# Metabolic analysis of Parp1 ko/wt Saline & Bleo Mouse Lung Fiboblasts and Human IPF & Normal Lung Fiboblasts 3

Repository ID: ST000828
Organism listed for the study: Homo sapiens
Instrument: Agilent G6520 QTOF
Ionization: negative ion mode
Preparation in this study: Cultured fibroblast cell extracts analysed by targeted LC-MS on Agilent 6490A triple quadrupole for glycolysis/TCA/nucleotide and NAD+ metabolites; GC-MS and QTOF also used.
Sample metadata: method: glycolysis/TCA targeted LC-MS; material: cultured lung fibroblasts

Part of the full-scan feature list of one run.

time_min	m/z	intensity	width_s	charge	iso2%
2.78	994.027	7.9e2	58	-	-
2.78	703.534	7.8e2	20	-	-
2.78	201.037	7.3e2	28	-	-
2.78	107.049	7.1e2	10	-	-
2.78	731.542	6.1e2	16	-	-
2.78	989.012	5.8e2	54	-	-
2.78	787.514	5.7e2	8	-	-
2.80	698.512	1.3e3	10	1	-
2.80	708.496	8.3e2	13	-	-
2.80	130.085	7.0e2	9	-	-
2.80	219.042	6.9e2	12	-	-
2.80	672.495	6.4e2	14	-	-
2.80	328.088	5.8e2	13	-	-
2.80	265.158	5.7e2	19	-	-
2.82	728.542	1.6e3	17	-	-
2.82	305.110	1.1e3	18	-	-
2.82	433.121	1.1e3	18	-	-
2.82	130.061	8.4e2	7	-	-
2.82	501.190	7.3e2	17	1	-
2.82	88.041	6.2e2	12	-	-
2.82	399.015	5.8e2	8	-	-
2.83	688.492	1.5e3	10	-	-
2.83	131.034	8.3e2	68	-	-
2.85	154.945	7.4e2	57	-	-
2.87	433.125	1.0e3	11	-	-
2.87	296.081	8.2e2	7	-	-
2.87	730.536	8.0e2	17	-	-
2.87	432.129	7.3e2	26	-	-
2.87	246.080	6.6e2	30	-	-
2.88	199.170	9.1e2	50	-	-
2.88	112.050	8.8e2	39	-	-
2.88	689.495	8.2e2	5	-	-
2.88	828.983	8.1e2	38	-	-
2.88	287.093	6.3e2	12	-	-
2.88	377.136	5.8e2	11	-	-
2.90	218.035	1.2e3	9	-	-
2.90	242.180	1.0e3	6	-	-
2.90	293.059	8.0e2	10	-	-
2.92	227.200	1.4e3	42	-	-
2.93	714.514	1.6e3	14	-	-
2.93	299.000	8.1e2	19	-	-
2.93	462.140	6.4e2	18	-	-
2.93	680.580	6.1e2	16	-	-
2.95	172.957	1.3e3	63	-	-
2.95	165.042	8.4e2	9	-	-
2.95	587.502	5.7e2	22	-	-
2.97	129.091	1.0e3	28	-	-
2.97	706.626	6.6e2	12	-	-
2.98	463.134	7.1e2	24	-	-
2.98	610.543	6.3e2	22	-	-
3.00	174.990	1.1e3	56	-	-
3.00	387.020	9.5e2	9	-	-
3.00	95.013	7.1e2	28	-	-
3.00	403.106	5.8e2	8	-	-
3.02	223.022	1.2e3	23	-	-
3.02	301.106	1.0e3	11	-	-
3.02	137.037	8.1e2	16	-	-
3.02	688.496	6.8e2	15	-	-
3.02	305.249	6.4e2	6	-	-
3.03	984.985	7.1e2	10	-	-
3.05	1062.017	1.2e3	69	-	-
3.05	171.100	1.0e3	54	-	-
3.05	242.177	9.1e2	7	-	-
3.05	111.019	6.8e2	24	-	-
3.05	377.082	6.4e2	23	-	-
3.05	867.007	6.2e2	15	-	-
3.07	239.069	1.2e3	6	-	-
3.08	374.137	7.7e2	11	-	-
3.08	492.343	7.3e2	17	-	-
3.08	872.545	6.0e2	13	-	-
3.08	200.061	5.8e2	24	-	-
3.10	305.054	1.4e3	8	-	-
3.10	737.536	1.1e3	20	-	-
3.10	269.245	9.5e2	38	-	-
3.10	745.557	9.4e2	6	-	-
3.10	293.176	6.6e2	22	-	-
3.10	531.202	6.4e2	23	-	-
3.10	265.089	6.4e2	6	-	-
3.12	263.096	1.2e3	9	-	-
3.12	297.070	8.2e2	16	-	-
3.12	311.164	7.4e2	21	-	-
3.12	491.146	6.5e2	24	-	-
3.12	211.073	6.0e2	12	-	-
3.13	279.233	7.5e2	18	-	-
3.13	115.039	5.9e2	29	-	-
3.13	293.057	5.7e2	14	-	-
3.15	239.074	1.3e3	31	-	-
3.15	150.933	1.0e3	35	-	-
3.15	92.928	9.4e2	11	-	-
3.15	701.523	8.2e2	14	-	-
3.15	340.992	6.2e2	21	-	-
3.17	215.164	1.1e3	21	-	-
3.17	685.602	7.2e2	45	-	-
3.17	686.603	6.5e2	46	-	-
3.20	465.318	9.6e2	8	-	-
3.20	1036.061	5.9e2	67	-	-
3.20	809.532	5.9e2	5	-	-
3.22	596.331	9.2e2	13	-	-
3.22	219.043	8.5e2	16	-	-
3.22	187.096	7.4e2	6	-	-
3.22	142.021	6.8e2	34	-	-
3.22	761.563	6.3e2	7	-	-
3.22	727.541	6.3e2	28	-	-
3.22	805.511	6.0e2	10	-	-
3.22	242.218	5.7e2	15	-	-
3.23	897.018	1.4e3	19	-	-
3.23	935.967	8.7e2	10	-	-
3.23	816.516	8.3e2	7	-	-
3.23	867.007	7.8e2	10	-	-
3.23	156.989	7.8e2	63	-	-
3.23	828.990	7.7e2	23	-	-
3.23	865.999	6.0e2	31	-	-
3.25	304.063	1.4e3	42	-	-
3.25	815.484	1.3e3	16	-	-
3.25	244.065	1.1e3	22	-	-
3.25	230.089	9.9e2	10	-	-
3.27	303.071	7.9e2	21	-	-
3.27	656.568	7.0e2	15	1	-
3.27	456.176	6.9e2	18	-	-
3.27	149.045	6.0e2	12	-	-
3.28	193.053	1.3e3	34	-	-
3.28	208.071	1.2e3	35	-	-
3.28	490.286	1.0e3	13	-	-
3.30	215.163	1.0e3	4	-	-
3.30	743.530	9.3e2	8	-	-
3.30	824.545	7.1e2	11	-	-
3.30	137.034	7.0e2	45	-	-
3.30	788.536	6.0e2	15	-	-
3.30	340.989	5.7e2	5	-	-
3.32	307.051	6.1e2	10	-	-
3.33	528.307	1.3e3	16	1	-
3.35	299.000	9.8e2	46	-	-
3.35	792.532	9.0e2	7	-	-
3.35	244.063	8.6e2	27	-	-
3.35	148.064	8.0e2	12	-	-
3.35	223.017	7.9e2	9	-	-
3.35	336.227	6.2e2	7	-	-
3.35	280.975	6.0e2	14	-	-
3.37	295.069	9.3e2	16	-	-
3.37	770.512	8.0e2	27	-	-
3.37	279.232	8.0e2	13	-	-
3.37	799.545	6.8e2	30	1	-
3.38	476.277	1.5e3	21	-	-
3.38	453.280	8.7e2	19	-	-
3.40	395.246	1.3e3	14	-	-
3.40	450.277	9.6e2	5	-	-
3.40	743.518	7.9e2	8	-	-
3.42	211.073	7.3e2	4	-	-
3.42	439.276	7.2e2	16	-	-
3.43	253.216	1.3e3	92	-	-
3.43	305.036	1.1e3	8	-	-
3.43	263.099	7.2e2	13	-	-
3.43	798.535	6.7e2	13	-	-
3.45	310.125	1.4e3	23	-	-
3.45	176.988	1.1e3	58	-	-
3.45	498.258	6.4e2	19	-	-
3.45	984.976	6.2e2	4	-	-
3.45	265.093	6.0e2	12	-	-
3.45	586.501	5.8e2	8	-	-
3.47	425.252	1.0e3	17	-	-
3.47	311.163	7.7e2	8	-	-
3.47	968.994	7.0e2	24	-	-
3.47	322.212	6.3e2	17	-	-
3.47	477.274	6.0e2	10	-	-
3.47	646.010	5.7e2	8	-	-
3.48	308.196	9.1e2	12	-	-
3.48	469.948	7.0e2	10	-	-
3.48	700.525	7.0e2	14	-	-
3.48	187.095	6.0e2	14	-	-
3.50	260.099	8.8e2	25	-	-
3.50	269.241	7.9e2	10	-	-
3.50	219.040	7.6e2	9	-	-
3.50	244.067	6.9e2	14	-	-
3.52	329.087	1.2e3	8	-	-
3.52	215.163	1.0e3	14	-	-
3.52	760.525	9.2e2	23	-	-
3.52	450.265	9.0e2	12	-	-
3.53	367.213	8.6e2	10	-	-
3.53	831.494	6.9e2	35	-	-
3.53	593.972	5.8e2	16	-	-
3.55	284.264	1.6e3	7	-	-
3.55	485.283	5.8e2	13	-	-
3.58	455.309	5.8e2	7	-	-
3.60	397.225	1.3e3	19	-	-
3.60	847.463	8.1e2	31	-	-
3.60	435.202	6.6e2	19	-	-
3.62	367.219	8.7e2	16	-	-
3.62	409.401	8.5e2	19	-	-
3.62	335.220	7.5e2	15	-	-
3.62	219.037	7.4e2	5	-	-
3.63	1031.014	1.1e3	102	-	-
3.63	742.538	1.1e3	34	-	-
3.63	999.016	1.1e3	59	-	-
3.63	751.538	9.4e2	38	-	-
3.63	345.008	7.1e2	14	-	-
3.63	840.004	6.7e2	44	-	-
3.63	387.014	6.1e2	6	-	-
3.65	349.207	1.0e3	7	-	-
3.67	1010.020	6.1e2	18	-	-
3.68	347.009	9.5e2	124	-	-
3.68	805.477	9.2e2	27	-	-
3.68	303.227	9.1e2	10	-	-
3.68	455.316	8.6e2	6	-	-
3.68	150.933	7.9e2	29	-	-
3.68	357.932	7.1e2	14	-	-
3.68	968.990	7.0e2	5	-	-
3.68	382.373	6.6e2	18	-	-
3.68	365.140	6.1e2	20	-	-
3.68	351.215	5.7e2	10	-	-
3.70	183.006	1.3e3	16	-	-
3.70	242.176	1.1e3	10	-	-
3.70	481.961	8.6e2	12	-	-
3.70	1006.982	7.2e2	4	-	-
3.70	1177.241	5.9e2	48	-	-
3.72	267.146	1.5e3	16	-	-
3.72	395.388	8.6e2	21	-	-
3.73	335.131	9.4e2	13	-	-
3.73	269.247	8.4e2	9	-	-
3.73	735.511	5.8e2	22	-	-
3.75	393.372	8.6e2	19	-	-
3.77	821.496	7.1e2	8	-	-
3.77	263.094	6.2e2	6	-	-
3.77	149.045	6.0e2	19	-	-
3.78	134.894	1.5e3	42	-	-
3.78	744.552	8.5e2	26	-	-
3.78	793.520	5.8e2	13	-	-
3.80	305.019	1.4e3	5	-	-
3.82	303.213	1.0e3	11	-	-
3.82	335.127	9.0e2	9	-	-
3.82	228.062	7.5e2	13	-	-
3.82	319.119	6.5e2	17	-	-
3.85	325.305	1.3e3	7	-	-
3.85	397.329	6.4e2	14	-	-
3.87	353.338	1.0e3	22	-	-
3.87	385.311	8.6e2	11	1	-
3.87	377.084	7.7e2	8	-	-
3.88	1062.021	1.1e3	13	-	-
3.90	183.009	1.2e3	28	-	-
3.90	150.931	1.1e3	11	-	-
3.92	387.324	1.1e3	21	1	-
3.92	385.307	8.7e2	19	1	-
3.92	152.931	7.3e2	36	-	-
3.92	242.173	6.9e2	15	-	-
3.92	794.549	6.7e2	47	-	-
3.92	335.288	6.0e2	5	-	-
3.93	764.530	6.8e2	25	-	-
3.95	219.042	1.0e3	13	-	-
3.95	383.315	9.2e2	10	-	-
3.95	237.116	8.8e2	22	-	-
3.97	366.343	1.0e3	21	-	-
3.97	369.123	8.8e2	18	-	-
3.97	481.304	6.6e2	11	-	-
3.97	380.987	6.0e2	33	-	-
3.98	368.113	7.4e2	22	-	-
3.98	764.520	6.7e2	9	-	-
4.00	289.106	1.3e3	8	-	-
4.00	282.249	1.1e3	6	-	-
4.00	709.941	7.2e2	140	-	-
4.00	340.991	6.4e2	12	-	-
4.00	265.004	5.8e2	13	-	-
4.00	656.574	5.7e2	44	-	-
4.02	325.309	1.5e3	15	-	-
4.02	131.035	1.2e3	51	-	-
4.02	363.325	9.6e2	22	-	-
4.02	271.087	8.3e2	5	-	-
4.03	299.144	1.3e3	18	-	-
4.03	393.253	6.7e2	20	-	-
4.05	358.280	1.6e3	23	-	-
4.05	361.307	9.5e2	20	-	-
4.05	219.040	9.4e2	8	-	-
4.05	762.544	6.2e2	6	-	-
4.07	188.044	1.6e3	33	-	-
4.07	101.023	1.6e3	89	-	-
4.07	366.110	8.8e2	21	-	-
4.07	395.266	6.4e2	12	-	-
4.08	335.291	8.9e2	23	-	-
4.08	142.019	7.6e2	22	-	-
4.08	994.029	7.3e2	65	-	-
4.08	279.160	6.8e2	11	-	-
4.08	190.042	6.6e2	15	-	-
4.08	1005.003	6.2e2	53	-	-
4.08	828.982	6.0e2	16	-	-
4.10	356.264	1.5e3	20	-	-
4.10	499.365	6.1e2	16	-	-
4.12	367.232	1.6e3	29	-	-
4.12	151.052	9.5e2	34	-	-
4.12	377.086	7.8e2	28	-	-
4.12	481.966	6.5e2	16	-	-
4.13	312.298	1.5e3	24	-	-
4.13	204.017	9.9e2	22	-	-
4.13	309.165	6.3e2	9	-	-
4.15	511.327	8.6e2	27	-	-
4.17	342.161	1.0e3	16	-	-
4.17	289.110	9.8e2	5	-	-
4.17	219.043	7.0e2	8	-	-
4.17	465.309	6.5e2	15	-	-
4.17	369.248	6.1e2	13	-	-
4.18	509.313	1.6e3	27	-	-
4.18	339.321	1.1e3	6	-	-
4.18	199.168	7.0e2	26	-	-
4.18	465.316	6.2e2	7	-	-
4.20	308.268	1.1e3	13	-	-
4.20	153.045	7.3e2	6	-	-
4.20	725.515	6.6e2	12	-	-
4.20	270.076	6.5e2	13	-	-
4.22	149.044	7.9e2	33	-	-
4.23	228.065	1.6e3	42	-	-
4.23	187.098	1.1e3	11	-	-
4.23	172.959	6.6e2	10	-	-
4.23	209.077	6.5e2	26	-	-
4.23	293.240	6.4e2	7	-	-
4.25	508.301	1.1e3	15	-	-
4.25	1034.990	8.9e2	56	-	-
4.25	969.000	8.7e2	57	-	-
4.25	219.038	8.2e2	6	-	-
4.25	209.082	7.0e2	11	-	-
4.25	291.227	6.7e2	9	-	-
4.25	757.976	6.0e2	37	-	-
4.27	510.316	6.9e2	19	-	-
4.27	313.231	6.3e2	7	-	-
4.28	485.312	1.2e3	20	-	-
4.28	204.017	9.7e2	27	-	-
4.28	289.108	8.0e2	26	-	-
4.30	959.482	1.3e3	23	-	-
4.30	715.971	1.3e3	109	-	-
4.30	431.312	9.4e2	23	-	-
4.30	380.252	8.1e2	21	-	-
4.30	181.004	5.9e2	12	-	-
4.30	858.974	5.8e2	76	-	-
4.32	223.100	6.8e2	12	-	-
4.32	152.931	6.5e2	23	-	-
4.33	295.263	1.6e3	28	-	-
4.33	377.236	9.0e2	8	-	-
4.33	366.219	6.8e2	8	-	-
4.33	271.084	5.9e2	9	-	-
4.33	305.403	5.9e2	20	-	-
4.35	593.979	8.0e2	29	-	-
4.35	286.101	6.8e2	10	-	-
4.35	219.045	6.3e2	10	-	-
4.37	337.196	1.5e3	10	-	-
4.37	299.136	1.3e3	41	-	-
4.37	293.247	1.0e3	21	-	-
4.37	172.956	8.0e2	11	-	-
4.37	465.326	6.5e2	6	-	-
4.38	299.259	1.1e3	30	-	-
4.38	469.942	6.8e2	25	-	-
4.38	199.166	6.3e2	10	-	-
4.38	166.049	5.8e2	14	-	-
4.40	317.223	1.3e3	12	-	-
4.40	321.226	1.0e3	26	-	-
4.40	828.990	7.8e2	76	-	-
4.40	367.353	6.8e2	12	-	-
4.40	945.509	6.0e2	38	-	-
4.42	123.042	7.1e2	13	-	-
4.42	725.526	6.0e2	27	-	-
4.43	180.059	1.5e3	51	-	-
4.43	484.298	1.4e3	28	-	-
4.43	913.576	1.3e3	43	1	-
4.43	889.571	1.2e3	17	-	-
4.43	215.163	1.2e3	30	-	-
4.43	749.517	1.1e3	6	-	-
4.43	508.298	9.9e2	10	-	-
4.43	459.296	7.9e2	8	-	-
4.45	298.998	8.3e2	17	-	-
4.45	960.482	7.2e2	33	-	-
4.45	481.964	7.0e2	35	3	-
4.47	943.507	9.0e2	54	1	-
4.47	229.084	6.6e2	14	-	-
4.48	279.385	7.4e2	4	-	-
4.48	352.225	6.8e2	6	-	-
4.50	340.211	1.5e3	31	-	-
4.50	342.158	1.1e3	56	-	-
4.50	129.091	9.5e2	56	-	-
4.50	149.043	8.7e2	19	-	-
4.50	315.219	7.2e2	12	-	-
4.50	462.315	7.1e2	26	-	-
4.52	291.226	8.9e2	10	-	-
4.53	319.234	1.2e3	23	-	-
4.53	899.562	6.8e2	40	1	-
4.53	459.292	6.4e2	5	-	-
4.53	304.391	6.1e2	6	-	-
4.55	889.565	1.3e3	37	1	-
4.55	377.232	1.1e3	11	-	-
4.55	199.133	8.6e2	31	-	-
4.55	258.236	6.3e2	16	-	-
4.55	219.039	6.2e2	25	-	-
4.57	187.097	1.2e3	23	-	-
4.57	249.032	1.1e3	17	-	-
4.57	150.055	1.1e3	9	-	-
4.57	363.214	1.0e3	10	-	-
4.57	436.299	7.8e2	15	-	-
4.57	907.533	7.2e2	40	-	-
4.57	869.522	6.4e2	23	-	-
4.58	881.517	1.5e3	36	1	-
4.58	114.029	7.2e2	10	-	-
4.60	377.234	7.8e2	12	-	-
4.60	299.005	7.6e2	4	-	-
4.60	357.273	7.5e2	14	-	-
4.60	230.995	6.7e2	18	-	-
4.60	855.501	5.9e2	34	-	-
